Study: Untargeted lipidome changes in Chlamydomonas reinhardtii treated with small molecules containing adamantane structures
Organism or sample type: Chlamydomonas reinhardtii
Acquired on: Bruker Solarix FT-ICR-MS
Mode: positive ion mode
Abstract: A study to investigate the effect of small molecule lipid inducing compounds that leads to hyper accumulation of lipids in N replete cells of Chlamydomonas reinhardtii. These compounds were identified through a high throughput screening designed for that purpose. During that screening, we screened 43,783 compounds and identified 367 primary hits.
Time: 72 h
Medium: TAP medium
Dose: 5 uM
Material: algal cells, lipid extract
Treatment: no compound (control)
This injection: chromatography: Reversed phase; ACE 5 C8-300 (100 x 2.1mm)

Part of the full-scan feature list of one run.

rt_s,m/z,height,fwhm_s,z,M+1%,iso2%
1588,183.895,8.5e6,15,-,-,-
1588,735.586,1.5e8,16,-,-,-
1589,245.209,4.0e7,4,-,-,-
1589,245.202,3.8e7,4,-,-,-
1589,245.194,2.5e7,7,-,-,-
1589,367.831,1.2e7,17,-,-,-
1589,183.902,8.8e6,3,-,-,-
1590,734.518,4.9e8,25,-,-,-
1590,244.882,5.8e7,6,-,-,-
1590,183.903,1.1e7,11,-,-,-
1591,183.659,3.1e7,5,-,-,-
1591,760.421,1.8e7,33,-,-,-
1591,183.663,1.6e7,5,-,-,-
1591,245.189,1.4e7,19,-,-,-
1591,183.898,1.2e7,9,-,-,-
1591,734.721,1.2e7,25,-,-,-
1592,735.394,4.1e7,11,-,-,-
1592,792.588,3.7e7,13,-,-,-
1592,760.582,3.7e7,15,-,-,-
1592,1494.109,1.2e7,20,-,-,-
1593,735.420,1.8e8,22,1,15,-
1593,736.549,1.3e8,15,-,-,-
1593,367.782,4.3e7,14,2,29,-
1593,761.563,3.8e7,15,-,-,-
1593,245.195,3.2e7,22,-,-,-
1593,367.757,2.3e7,23,1,3,-
1593,367.767,2.0e7,11,-,-,-
1593,367.837,1.7e7,15,-,-,-
1593,1469.897,8.9e6,7,-,-,-
1594,734.569,3.8e8,26,-,-,-
1594,735.609,2.1e8,14,-,-,-
1594,1468.033,1.4e8,13,-,-,-
1594,367.772,8.2e7,23,-,-,-
1594,367.294,3.4e7,14,-,-,-
1594,183.664,1.6e7,3,-,-,-
1594,1495.054,1.3e7,17,-,-,-
1594,792.611,5.6e7,9,-,-,-
1594,1469.978,2.2e7,11,1,25,7
1594,380.296,9.3e6,18,2,37,-
1595,760.557,1.0e8,17,-,-,-
